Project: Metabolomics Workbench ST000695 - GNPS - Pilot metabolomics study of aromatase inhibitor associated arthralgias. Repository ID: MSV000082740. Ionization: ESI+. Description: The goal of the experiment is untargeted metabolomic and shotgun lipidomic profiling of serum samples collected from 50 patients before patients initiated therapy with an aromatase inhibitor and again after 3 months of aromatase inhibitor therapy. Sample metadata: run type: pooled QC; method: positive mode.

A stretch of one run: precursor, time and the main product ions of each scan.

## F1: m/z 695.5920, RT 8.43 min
59.0627(178)
253.2644(20)
579.5313(37)
580.5364(999)
654.3207(151)
695.5892(932)

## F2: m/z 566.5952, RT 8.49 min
59.0633(169)
195.0374(48)
196.0408(20)
254.2867(18)
264.2681(21)
311.2972(34)
328.3333(14)
371.0577(50)
372.0592(113)
476.3149(53)
531.5154(15)
531.5347(25)
548.5476(15)
548.5778(17)
549.4636(12)
549.5289(178)
549.5648(33)
566.5956(999)

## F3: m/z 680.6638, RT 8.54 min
59.0636(173)
381.3019(82)
383.3162(85)
407.3162(15)
409.3335(21)
435.3478(18)
463.3797(50)
491.4134(24)
495.2662(26)
519.4402(39)
547.4705(22)
551.3292(31)
575.5070(28)
603.5347(25)
604.6020(41)
607.3924(42)
663.4528(133)
680.6665(999)

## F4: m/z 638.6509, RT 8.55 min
59.0630(285)
264.2706(67)
283.2662(69)
311.2956(171)
335.1794(169)
337.2756(75)
339.2873(339)
453.1276(87)
509.1874(219)
565.2397(195)
603.5037(223)
603.5293(758)
603.5610(242)
620.6135(127)
621.2915(616)
621.3118(676)
621.5380(166)
638.6500(999)

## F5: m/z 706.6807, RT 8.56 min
59.0635(114)
184.0768(8)
264.2580(5)
264.2700(6)
369.3592(5)
370.3571(6)
409.3300(25)
435.3535(5)
463.3726(6)
489.4040(9)
612.5929(7)
630.6167(30)
648.6302(16)
671.5778(5)
704.4185(13)
706.6802(999)

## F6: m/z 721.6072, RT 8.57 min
59.0632(154)
236.2399(20)
243.2156(17)
250.2551(15)
264.2675(55)
317.2126(22)
321.2094(47)
369.3514(72)
370.3583(110)
580.5398(46)
586.5977(24)
604.6041(186)
622.6121(109)
661.5026(36)
661.5328(25)
686.5603(22)
719.1709(15)
721.6049(999)

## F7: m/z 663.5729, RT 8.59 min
135.1158(49)
147.1183(73)
243.2105(37)
247.2414(41)
257.2254(76)
277.2163(82)
295.2206(50)
295.2329(71)
369.3520(999)
477.4438(57)
495.2608(128)
549.4714(37)
551.3348(192)
607.3563(39)
607.3766(103)
607.4050(77)
628.5478(53)
663.5654(957)

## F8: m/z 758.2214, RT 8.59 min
147.0658(96)
149.0448(39)
207.0326(83)
221.0844(237)
266.9999(57)
281.0508(645)
295.1037(61)
299.0622(152)
326.9665(102)
341.0182(381)
355.0704(386)
359.0289(61)
415.0369(360)
429.0883(575)
503.1064(706)
741.1923(43)
755.7772(46)
758.2177(999)

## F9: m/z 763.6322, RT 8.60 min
281.0510(617)
282.0532(583)
283.0497(999)
284.0495(656)
285.0464(305)
342.0170(330)
343.0164(563)
344.0161(406)
357.0685(333)
417.0375(341)
418.0363(393)
431.0888(381)
432.0866(517)
433.0860(321)
505.1087(382)
506.1044(872)
507.1065(640)
508.1033(614)

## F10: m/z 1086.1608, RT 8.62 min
221.0862(35)
355.0739(24)
534.9694(34)
608.9819(47)
668.9623(51)
742.9575(29)
742.9841(32)
757.0194(28)
788.8701(15)
788.8938(28)
802.9366(56)
876.9562(121)
890.9991(47)
891.0380(25)
965.0267(362)
1053.0933(564)
1069.1315(371)
1086.1558(999)

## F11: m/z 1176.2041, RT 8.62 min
221.0841(23)
742.9752(22)
788.8870(15)
816.9998(19)
831.0392(16)
862.9082(21)
876.9588(54)
891.0082(15)
950.9731(56)
965.0267(121)
1039.0509(113)
1053.0991(167)
1069.1295(88)
1127.1202(96)
1141.1703(91)
1143.1473(23)
1159.1759(96)
1176.2072(999)

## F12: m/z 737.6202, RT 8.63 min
59.0640(85)
179.0025(22)
369.3419(10)
370.3503(42)
579.5225(118)
632.6473(41)
669.2203(70)
702.5557(29)
702.5969(108)
719.6001(29)
720.5680(88)
737.6233(999)

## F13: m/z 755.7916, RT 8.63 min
59.0642(73)
184.0683(77)
429.3576(78)
454.3672(81)
468.3972(246)
482.3831(62)
482.3994(166)
482.4079(83)
605.5532(47)
670.5957(539)
670.6162(563)
673.5813(196)
693.5767(199)
696.5198(200)
697.5693(999)
702.6567(100)
738.5507(103)

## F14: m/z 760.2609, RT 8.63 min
221.0850(285)
281.0518(963)
282.0524(451)
283.0497(609)
341.0185(414)
342.0191(233)
343.0168(376)
355.0705(318)
356.0710(177)
357.0686(292)
415.0377(245)
417.0358(375)
429.0893(374)
430.0900(273)
431.0877(597)
503.1077(389)
504.1087(361)
505.1061(999)

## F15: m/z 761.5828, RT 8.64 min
221.0848(284)
281.0517(976)
282.0522(939)
283.0498(774)
284.0501(357)
341.0193(344)
342.0195(415)
343.0168(465)
356.0709(282)
357.0682(313)
417.0357(345)
418.0363(312)
430.0900(426)
431.0869(479)
432.0871(478)
504.1082(510)
505.1062(716)
506.1070(999)

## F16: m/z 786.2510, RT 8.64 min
184.0735(130)
786.2525(999)

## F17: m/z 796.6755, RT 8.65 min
59.0639(46)
184.0727(999)
185.0784(81)
369.3623(102)
430.3935(55)
446.3615(169)
495.4228(59)
497.3833(445)
523.4020(366)
523.4774(91)
551.4805(63)
577.5197(288)
612.5610(99)
655.5792(256)
737.4493(217)
745.5054(145)
755.3583(110)
796.6816(642)

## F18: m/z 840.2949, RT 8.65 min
83.0879(28)
97.0757(18)
100.1128(204)
184.0758(44)
627.0071(54)
627.9919(115)
628.0117(56)
646.6104(119)
656.6258(38)
657.6263(34)
779.5967(18)
780.5648(18)
780.6117(49)
781.6234(52)
782.5696(122)
822.0282(30)
837.9727(28)
840.2974(999)

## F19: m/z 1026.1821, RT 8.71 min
221.0845(41)
281.0512(13)
400.9883(12)
460.9505(12)
475.0062(12)
534.9717(20)
594.9396(31)
608.9893(38)
668.9589(17)
683.0085(36)
728.9214(59)
742.9752(77)
816.9919(144)
831.0452(56)
905.0644(335)
993.1345(352)
1009.1691(137)
1026.1932(999)

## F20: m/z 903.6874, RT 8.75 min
184.0739(72)
293.2119(223)
294.2157(105)
575.5036(299)
576.5064(609)
578.5199(24)
603.4625(104)
604.4655(202)
605.4775(327)
606.4812(655)
629.4774(443)
630.4804(999)
631.4930(98)
632.4960(240)
844.6227(100)
850.6973(26)
868.7088(191)
886.7203(421)

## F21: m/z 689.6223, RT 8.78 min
151.0757(15)
184.0730(32)
191.1106(11)
195.0344(14)
217.0287(9)
339.2929(12)
369.3513(48)
395.3251(9)
416.3637(26)
461.3722(13)
484.3768(17)
495.4364(10)
591.4898(11)
671.5769(16)
671.5952(12)
671.6584(70)
672.5969(105)
689.6205(999)

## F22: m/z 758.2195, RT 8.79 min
147.0651(13)
149.0444(5)
184.0733(38)
207.0321(11)
221.0844(31)
267.0005(7)
281.0521(149)
295.1027(8)
299.0623(19)
326.9657(13)
341.0184(72)
355.0701(52)
359.0296(9)
415.0373(51)
429.0895(85)
503.1072(126)
741.1912(7)
758.2223(999)

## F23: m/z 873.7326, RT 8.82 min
59.0638(20)
116.9682(40)
184.0720(21)
195.0363(999)
815.6987(118)
838.7027(22)
873.7197(986)

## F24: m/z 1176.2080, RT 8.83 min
221.0846(29)
534.9708(19)
608.9886(19)
668.9536(30)
742.9748(48)
788.8915(31)
802.9421(41)
831.0427(22)
876.9598(126)
891.0100(70)
965.0294(434)
1039.0472(23)
1053.1028(911)
1069.1338(912)
1127.1199(26)
1141.1732(63)
1159.1826(190)
1176.2111(999)

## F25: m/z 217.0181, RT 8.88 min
55.0594(16)
83.0515(44)
89.0248(14)
89.0646(14)
98.9757(31)
111.0460(55)
115.9639(12)
129.0528(13)
133.9751(48)
155.0698(93)
156.9747(28)
157.0207(13)
157.9754(41)
158.0144(13)
173.0825(105)
175.9876(90)
199.1029(21)
217.0198(999)

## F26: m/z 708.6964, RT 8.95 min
59.0635(254)
264.2678(18)
409.3297(75)
411.3477(167)
435.3475(73)
437.3612(23)
463.3772(57)
491.4087(80)
519.4384(54)
521.4556(16)
547.4731(47)
575.5055(82)
603.5316(27)
632.6337(70)
650.6411(15)
672.6221(12)
691.5784(10)
708.6912(999)

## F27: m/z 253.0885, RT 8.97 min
59.0636(393)
88.9367(23)
114.9515(24)
116.9682(627)
134.9800(58)
152.9920(31)
195.0372(999)
253.0913(101)

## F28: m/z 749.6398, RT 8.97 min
59.0631(102)
252.2710(22)
264.2680(216)
282.2777(32)
432.3492(29)
433.3636(33)
450.3698(23)
493.3717(23)
614.6216(73)
632.6315(883)
650.6395(225)
749.6329(999)

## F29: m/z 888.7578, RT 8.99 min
237.0837(21)
261.2218(27)
571.4706(27)
573.4855(91)
575.5049(103)
597.4842(115)
599.5031(61)
672.6237(60)
830.6968(35)
835.7242(27)
853.7246(999)
870.7545(23)
888.7544(522)

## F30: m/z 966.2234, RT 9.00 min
221.0840(67)
281.0523(16)
341.0172(15)
460.9488(29)
475.0055(21)
534.9691(41)
549.0244(24)
594.9363(39)
608.9897(32)
623.0433(29)
668.9563(67)
683.0092(86)
757.0245(100)
771.0787(79)
845.0941(210)
933.1693(353)
949.1967(188)
966.2214(999)

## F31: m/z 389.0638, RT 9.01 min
116.9682(286)
134.9779(39)
152.9886(23)
195.0360(999)
371.0582(183)
389.0657(60)

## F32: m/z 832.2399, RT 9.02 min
147.0661(56)
207.0327(60)
221.0843(267)
267.0003(95)
281.0519(384)
295.1041(76)
299.0629(86)
341.0190(194)
355.0700(806)
400.9859(76)
415.0377(219)
429.0894(331)
489.0565(58)
503.1087(321)
577.1270(163)
815.2145(90)
829.5714(51)
832.2382(999)

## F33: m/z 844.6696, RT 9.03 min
116.9688(28)
184.0725(101)
195.0361(486)
545.4512(12)
549.4866(14)
599.5018(12)
632.6373(32)
650.6437(15)
786.6005(133)
827.7037(31)
844.6706(999)

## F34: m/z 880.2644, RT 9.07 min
59.0631(55)
184.0730(451)
686.5712(20)
686.6432(144)
863.7170(20)
880.2593(999)

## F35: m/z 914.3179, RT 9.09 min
100.1127(113)
576.5095(24)
577.5219(20)
597.4877(137)
599.5016(113)
601.5162(96)
856.7139(59)
861.7378(22)
878.7350(81)
879.7382(999)
896.7542(23)
914.3177(968)

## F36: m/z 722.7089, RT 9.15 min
59.0630(143)
369.3514(31)
423.3440(35)
425.3628(126)
437.3580(19)
449.3640(47)
451.3806(24)
463.3795(38)
477.3927(18)
505.4247(19)
533.4596(15)
547.4688(22)
561.4938(34)
575.5031(58)
646.6489(37)
704.6879(46)
705.5027(32)
722.7101(999)

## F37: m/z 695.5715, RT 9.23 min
147.1189(25)
327.2342(26)
327.2525(33)
369.3514(325)
370.3541(27)
579.5396(21)
580.5362(999)
650.6456(24)
660.5845(38)
677.6626(41)

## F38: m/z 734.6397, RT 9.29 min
184.0724(77)
360.3578(38)
361.3532(25)
367.3375(21)
369.3501(317)
437.3693(30)
461.3629(108)
467.3944(22)
495.4400(56)
551.5003(165)
575.4984(41)
575.5172(19)
641.6222(80)
641.6449(106)
671.5669(47)
716.6264(46)
732.2725(22)
734.6387(999)

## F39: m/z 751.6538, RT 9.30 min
59.0630(89)
195.0393(11)
365.1423(21)
710.3549(7)
710.3850(22)
733.6002(59)
751.6508(999)

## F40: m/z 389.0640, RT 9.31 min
116.9685(281)
134.9787(31)
195.0365(999)
371.0558(157)
389.0645(55)

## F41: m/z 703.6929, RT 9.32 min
184.0729(62)
334.2161(7)
360.3593(39)
361.3597(37)
369.3633(7)
370.3592(12)
509.2930(6)
640.6116(8)
640.6365(16)
641.6321(135)
686.5682(5)
701.2991(6)
701.3776(5)
701.4363(11)
703.6961(999)

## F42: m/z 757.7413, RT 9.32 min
83.0877(22)
100.1125(268)
184.0732(40)
195.0364(12)
281.0545(27)
337.2439(148)
338.2438(96)
341.0138(19)
355.2524(20)
355.2607(14)
356.2679(20)
398.2855(13)
398.3062(12)
416.3127(12)
696.5903(27)
697.5883(347)
755.1398(12)
757.7405(999)

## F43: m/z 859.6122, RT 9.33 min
116.9682(49)
195.0359(999)
799.5601(36)
841.6024(74)
859.6099(668)

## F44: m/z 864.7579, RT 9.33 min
261.2220(68)
313.2713(36)
549.4838(71)
550.4923(32)
551.5007(345)
564.4697(44)
565.4765(104)
567.4835(43)
573.4858(428)
575.5021(83)
577.5161(131)
590.4825(64)
591.4891(126)
804.5477(46)
811.7202(104)
829.7268(877)
847.7276(80)
864.7570(999)

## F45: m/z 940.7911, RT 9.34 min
195.0354(37)
311.2397(24)
313.2587(20)
429.3718(33)
575.5029(60)
577.5196(76)
578.5212(46)
579.5264(46)
601.5317(22)
603.5331(126)
623.5016(116)
625.5132(41)
641.5209(23)
649.5194(77)
905.7557(999)
922.8097(20)
923.7679(28)
940.7866(806)

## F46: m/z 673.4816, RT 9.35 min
358.3417(206)
367.3436(35)
369.3476(250)
370.3587(113)
371.3637(52)
479.3242(43)
590.0973(39)
638.4875(25)
638.6164(999)
656.4910(20)
673.4846(105)

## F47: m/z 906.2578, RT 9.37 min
207.0332(68)
221.0849(214)
267.0005(55)
281.0522(244)
295.1043(126)
341.0185(235)
355.0701(523)
369.1234(58)
400.9854(60)
415.0379(113)
429.0882(708)
489.0573(62)
503.1090(172)
577.1277(62)
651.1458(69)
889.2336(128)
903.3478(55)
906.2572(999)

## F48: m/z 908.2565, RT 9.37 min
221.0851(155)
281.0524(153)
282.0533(62)
283.0500(64)
295.1041(59)
341.0188(147)
342.0200(80)
343.0172(96)
355.0707(373)
356.0721(224)
357.0693(268)
429.0888(447)
430.0911(328)
431.0878(427)
505.1069(66)
891.2319(107)
905.3335(51)
908.2555(999)

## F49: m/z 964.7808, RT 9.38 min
195.0368(16)
309.2233(31)
339.2852(23)
601.5208(141)
602.5310(26)
603.5351(434)
627.5347(71)
644.4784(16)
645.4814(29)
647.5016(62)
649.5084(15)
665.5035(17)
673.5137(27)
770.6138(15)
906.7220(17)
929.7527(506)
947.7856(65)
964.7848(999)

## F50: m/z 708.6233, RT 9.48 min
161.1312(20)
243.2121(23)
277.2138(23)
295.2287(93)
305.2504(27)
367.3373(121)
369.3515(999)
651.2149(26)
663.5726(43)
667.2376(99)
673.5920(328)
708.6245(891)

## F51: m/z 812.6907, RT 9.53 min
149.1328(112)
184.0728(454)
189.1657(66)
197.0815(999)
231.1026(69)
237.1144(77)
263.1293(83)
467.4091(430)
539.4121(174)
573.4833(126)
575.5073(188)
585.5352(62)
601.5219(86)
623.5006(84)
625.5181(61)
713.5455(80)
777.6202(122)
795.6337(997)

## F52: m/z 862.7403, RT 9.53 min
277.2144(25)
313.2708(21)
549.4884(88)
551.5028(126)
561.4476(25)
563.4629(84)
571.4645(22)
573.4929(19)
575.5064(121)
577.5182(139)
589.4792(277)
591.4981(44)
603.5297(62)
617.5169(50)
623.5012(19)
827.6951(27)
845.7181(270)
862.7408(999)

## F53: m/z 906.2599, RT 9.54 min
207.0331(9)
221.0848(31)
281.0515(36)
295.1031(14)
299.0623(6)
341.0183(45)
355.0703(125)
359.0292(6)
369.1196(6)
400.9883(6)
415.0359(13)
429.0886(186)
489.0519(6)
503.1079(17)
577.1248(8)
651.1451(9)
889.2325(16)
906.2591(999)

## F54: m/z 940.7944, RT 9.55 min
285.2220(36)
577.5151(100)
591.4976(19)
595.4670(27)
601.5139(18)
603.5333(253)
605.5473(38)
619.5266(21)
621.4897(55)
623.4992(98)
625.5177(44)
627.5293(18)
641.5109(35)
667.5259(19)
905.7547(641)
922.7892(18)
923.7603(94)
940.7856(999)

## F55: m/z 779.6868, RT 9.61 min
59.0628(102)
221.0473(14)
222.0476(8)
237.0433(6)
239.0600(12)
473.3452(7)
474.3353(22)
491.3463(7)
492.3587(9)
523.3734(8)
573.4770(8)
577.5157(12)
726.6242(17)
744.6224(91)
761.7209(7)
762.6360(30)
769.6244(38)
779.6823(999)

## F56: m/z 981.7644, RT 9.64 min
221.0849(410)
281.0516(794)
282.0526(310)
283.0488(138)
295.1034(129)
341.0182(405)
342.0187(198)
355.0706(797)
356.0711(407)
357.0681(231)
415.0371(205)
429.0891(999)
430.0901(665)
431.0869(424)
503.1074(630)
504.1082(569)
505.1059(419)
965.2498(187)

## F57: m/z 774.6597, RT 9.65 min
161.1279(15)
161.1355(23)
184.0750(80)
185.0782(16)
476.4846(30)
501.3933(407)
520.5101(44)
551.5019(706)
739.6840(63)
756.5366(37)
756.5599(50)
757.7043(37)
774.6523(999)

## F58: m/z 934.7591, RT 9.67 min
59.0628(29)
339.2874(16)
589.4753(19)
601.4896(10)
604.5457(14)
605.5585(14)
615.5176(15)
621.4767(15)
623.4973(199)
625.5060(30)
632.4542(11)
633.5153(20)
661.5169(10)
796.6227(11)
917.6140(19)
917.7148(77)
917.7806(19)
934.7630(999)

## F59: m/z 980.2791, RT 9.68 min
147.0668(35)
207.0335(49)
221.0856(166)
267.0007(29)
281.0521(275)
295.1052(101)
299.0633(81)
341.0190(175)
355.0706(350)
359.0298(36)
369.1241(71)
415.0379(133)
429.0888(482)
503.1073(491)
725.1630(29)
963.2502(136)
977.1198(47)
980.2737(999)

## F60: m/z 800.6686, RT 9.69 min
161.1334(29)
184.0727(19)
501.3913(132)
520.5096(12)
527.4093(186)
577.5175(612)
795.6522(33)
800.6707(999)
